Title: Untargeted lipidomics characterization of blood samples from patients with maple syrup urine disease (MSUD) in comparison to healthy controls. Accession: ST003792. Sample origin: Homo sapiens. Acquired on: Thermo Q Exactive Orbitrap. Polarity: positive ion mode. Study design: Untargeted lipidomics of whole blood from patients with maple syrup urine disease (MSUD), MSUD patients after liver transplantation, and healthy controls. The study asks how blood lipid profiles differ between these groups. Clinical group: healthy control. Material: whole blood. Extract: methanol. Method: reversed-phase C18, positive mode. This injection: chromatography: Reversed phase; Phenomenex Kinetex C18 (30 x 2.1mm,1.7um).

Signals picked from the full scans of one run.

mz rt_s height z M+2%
306.3005 279 2.0e4 - -
719.5429 279 1.9e4 - -
586.5407 279 1.7e4 - -
443.3055 280 5.9e4 - -
359.2444 280 2.9e4 - -
602.4287 280 2.5e4 - -
646.4541 280 2.5e4 - -
496.4213 280 2.4e4 - -
835.6190 280 2.2e4 - -
444.3261 280 2.2e4 - -
409.2719 280 2.1e4 - -
210.1492 280 2.1e4 - -
551.4719 280 2.1e4 - -
274.1650 280 2.0e4 - -
153.1469 280 1.9e4 - -
531.4467 280 1.8e4 - -
450.3583 282 6.6e4 - -
290.0818 282 6.1e4 - -
457.3208 282 3.7e4 - -
557.4723 282 2.7e4 - -
441.2979 282 2.2e4 - -
632.4377 282 2.0e4 - -
334.1863 282 1.9e4 - -
562.9302 282 1.9e4 - -
269.1753 282 1.8e4 - -
228.0200 282 1.8e4 - -
516.2092 283 1.0e5 1 -
196.0641 283 3.8e4 - -
477.3698 283 3.6e4 - -
558.4031 283 3.0e4 - -
791.5928 283 2.9e4 - -
591.3881 283 2.7e4 - -
922.6678 283 2.6e4 - -
503.3350 283 2.5e4 - -
161.1538 283 2.4e4 - -
225.1600 283 2.3e4 - -
348.2022 283 2.1e4 - -
344.2992 284 3.2e4 - -
323.0978 286 2.8e5 1 -
157.1702 286 2.6e5 1 -
256.1845 286 1.2e5 - -
340.1245 286 9.9e4 - -
360.1506 286 8.6e4 - -
332.3316 286 8.6e4 - -
430.3896 286 5.8e4 - -
304.3003 286 5.5e4 - -
402.3585 286 4.2e4 - -
326.3784 286 3.3e4 - -
547.3611 286 3.0e4 - -
679.4395 286 2.6e4 - -
199.0016 287 3.6e5 - -
132.1386 287 3.3e5 1 -
200.0598 287 2.3e5 - -
260.1175 287 1.8e5 - -
139.9882 287 1.8e5 - -
235.2385 287 1.8e5 - -
219.0909 287 1.5e5 - -
200.9971 287 1.5e5 - -
361.0537 287 1.3e5 - -
279.1485 287 1.1e5 - -
365.1063 287 1.0e5 - -
249.2541 287 1.0e5 - -
202.0928 287 8.2e4 - -
218.0327 287 7.9e4 - -
141.9837 287 7.4e4 - -
263.1345 287 7.3e4 - -
199.9995 287 7.2e4 - -
205.1109 287 7.2e4 - -
262.1502 287 7.0e4 - -
241.0865 287 6.7e4 - -
181.0288 287 6.2e4 - -
260.1544 287 5.7e4 - -
221.1236 287 4.7e4 - -
487.3617 287 3.1e4 - -
146.1542 287 3.1e4 - -
635.4139 287 2.2e4 - -
817.7085 287 1.8e4 - -
385.3794 287 1.8e4 - -
261.1814 288 2.5e5 - -
181.0148 288 1.5e5 - -
284.3316 288 1.4e5 - -
368.4258 288 1.3e5 1 -
339.1406 288 8.6e4 - -
342.3373 288 7.5e4 - -
150.1281 288 6.4e4 - -
164.1285 288 6.3e4 - -
261.1552 288 6.0e4 - -
165.0514 288 5.7e4 - -
186.0799 288 5.4e4 - -
443.3349 288 4.9e4 - -
366.3373 288 4.1e4 - -
129.1027 288 3.5e4 - -
370.3686 288 3.5e4 - -
312.3630 288 3.4e4 - -
368.3530 288 3.4e4 - -
399.3089 288 3.3e4 - -
305.1576 288 2.9e4 - -
340.3945 288 2.5e4 - -
515.0084 288 2.2e4 - -
329.1942 288 1.4e4 - -
146.1655 289 2.6e5 - -
233.1500 289 1.7e5 - -
145.0975 289 1.2e5 - -
350.0158 289 8.4e4 - -
158.1655 289 4.7e4 - -
227.2237 289 2.7e4 - -
133.1338 291 4.3e4 - -
247.1666 291 2.5e4 - -
719.5430 291 1.3e4 - -
140.1048 292 1.3e4 - -
444.4053 293 1.4e4 - -
